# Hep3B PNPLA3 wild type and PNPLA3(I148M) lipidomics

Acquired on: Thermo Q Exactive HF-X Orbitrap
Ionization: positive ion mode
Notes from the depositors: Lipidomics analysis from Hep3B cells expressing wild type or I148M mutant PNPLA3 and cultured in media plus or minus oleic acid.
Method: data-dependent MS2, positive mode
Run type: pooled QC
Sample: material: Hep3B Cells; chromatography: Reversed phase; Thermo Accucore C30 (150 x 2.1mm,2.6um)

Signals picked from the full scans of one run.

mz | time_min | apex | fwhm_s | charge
1022.9088 | 21.50 | 3.0e5 | 5 | 1
709.6121 | 21.50 | 2.2e5 | 3 | -
1928.7909 | 21.50 | 1.9e5 | 2 | -
1595.4597 | 21.51 | 6.9e5 | 4 | 1
680.6342 | 21.51 | 3.6e5 | 7 | -
1080.9478 | 21.51 | 2.5e5 | 10 | -
1808.6668 | 21.51 | 2.4e5 | 2 | -
685.6233 | 21.52 | 2.6e6 | 226 | 1
772.6931 | 21.52 | 2.4e6 | 8 | 1
749.6200 | 21.52 | 8.9e5 | 5 | -
257.2259 | 21.52 | 6.0e5 | 5 | -
243.2104 | 21.52 | 5.4e5 | 6 | -
800.7281 | 21.52 | 3.5e5 | 3 | -
203.1793 | 21.52 | 3.5e5 | 1 | -
273.2572 | 21.52 | 3.5e5 | 5 | -
732.6604 | 21.52 | 3.1e5 | 3 | -
1407.2660 | 21.52 | 2.9e5 | 3 | -
233.0781 | 21.52 | 2.5e5 | 12 | -
201.1635 | 21.52 | 2.4e5 | 2 | -
963.8345 | 21.53 | 2.7e6 | 6 | 1
727.6377 | 21.53 | 1.3e6 | 4 | 1
684.6088 | 21.53 | 6.0e5 | 27 | -
419.3149 | 21.53 | 5.5e5 | 16 | -
287.2728 | 21.53 | 5.2e5 | 4 | -
1408.2644 | 21.53 | 4.3e5 | 3 | -
731.6836 | 21.53 | 3.7e5 | 12 | -
247.2416 | 21.53 | 3.2e5 | 3 | -
786.7107 | 21.53 | 3.0e5 | 2 | -
639.5813 | 21.53 | 2.3e5 | 12 | -
1000.9265 | 21.54 | 1.6e6 | 5 | 1
738.7669 | 21.54 | 5.9e5 | 5 | -
229.1948 | 21.54 | 3.2e5 | 2 | -
968.6211 | 21.54 | 2.7e6 | 5 | -
979.8092 | 21.54 | 1.1e6 | 5 | 1
952.2477 | 21.54 | 1.0e6 | 5 | -
750.6299 | 21.54 | 8.0e5 | 5 | -
259.2416 | 21.54 | 5.1e5 | 4 | -
239.9659 | 21.54 | 4.6e5 | 5 | -
367.2869 | 21.54 | 4.5e5 | 5 | -
371.4322 | 21.54 | 4.4e5 | 7 | -
739.7582 | 21.54 | 4.2e5 | 2 | -
370.3405 | 21.54 | 3.1e5 | 4 | -
951.2597 | 21.55 | 2.7e6 | 5 | -
972.8933 | 21.55 | 2.2e6 | 6 | 1
969.6434 | 21.55 | 1.0e6 | 6 | -
960.0299 | 21.55 | 8.3e5 | 3 | -
239.7147 | 21.55 | 8.2e5 | 5 | -
239.7222 | 21.55 | 7.1e5 | 5 | -
958.6341 | 21.55 | 6.2e5 | 5 | -
1926.7410 | 21.55 | 5.7e5 | 3 | -
958.3382 | 21.55 | 5.0e5 | 6 | -
239.9728 | 21.55 | 4.5e5 | 5 | -
959.0923 | 21.55 | 4.2e5 | 4 | -
632.6333 | 21.55 | 3.8e5 | 4 | -
654.6761 | 21.55 | 3.2e5 | 3 | -
941.8530 | 21.56 | 2.0e6 | 4 | 1
302.7868 | 21.56 | 1.2e6 | 4 | -
302.7946 | 21.56 | 1.2e6 | 3 | -
903.8181 | 21.56 | 7.5e5 | 9 | -
758.6786 | 21.56 | 6.1e5 | 4 | -
748.6790 | 21.57 | 6.2e5 | 7 | -
953.7925 | 21.58 | 1.4e6 | 6 | -
933.3832 | 21.58 | 8.3e5 | 5 | -
233.4622 | 21.58 | 5.4e5 | 6 | -
699.6029 | 21.58 | 4.8e5 | 206 | -
681.6497 | 21.59 | 2.6e6 | 255 | -
974.9099 | 21.59 | 2.0e6 | 6 | 1
575.5024 | 21.59 | 1.1e6 | 6 | -
943.2734 | 21.59 | 1.0e6 | 5 | -
233.2111 | 21.59 | 8.0e5 | 6 | -
233.2182 | 21.59 | 6.8e5 | 6 | -
933.0690 | 21.59 | 5.8e5 | 4 | -
233.4686 | 21.59 | 4.7e5 | 7 | -
925.5909 | 21.60 | 2.9e6 | 5 | -
549.4868 | 21.60 | 1.9e6 | 4 | 1
915.8365 | 21.60 | 1.5e6 | 5 | 1
214.5624 | 21.60 | 1.3e6 | 9 | -
990.9349 | 21.60 | 1.0e6 | 4 | -
926.5794 | 21.60 | 9.5e5 | 6 | -
1634.4825 | 21.60 | 8.2e5 | 2 | -
614.4828 | 21.60 | 3.3e5 | 8 | -
666.6007 | 21.61 | 9.4e5 | 211 | -
1060.9251 | 21.61 | 7.0e5 | 3 | -
1544.4353 | 21.61 | 6.1e5 | 2 | -
657.5921 | 21.61 | 4.9e5 | 142 | -
954.7970 | 21.62 | 7.6e5 | 6 | -
967.8754 | 21.62 | 6.3e5 | 15 | -
628.6027 | 21.62 | 4.7e5 | 4 | -
313.3207 | 21.62 | 2.7e5 | 4 | -
662.6120 | 21.62 | 1.2e6 | 9 | -
1013.9270 | 21.62 | 8.2e5 | 14 | -
889.8219 | 21.62 | 6.3e5 | 5 | -
576.5061 | 21.62 | 6.1e5 | 9 | -
645.6284 | 21.62 | 4.6e5 | 7 | -
634.5530 | 21.62 | 4.4e5 | 4 | -
1035.9143 | 21.63 | 1.2e6 | 5 | -
523.4709 | 21.63 | 4.9e5 | 4 | -
985.9572 | 21.63 | 4.2e5 | 3 | -
706.6470 | 21.63 | 4.0e5 | 2 | -
226.9584 | 21.63 | 3.8e5 | 5 | -
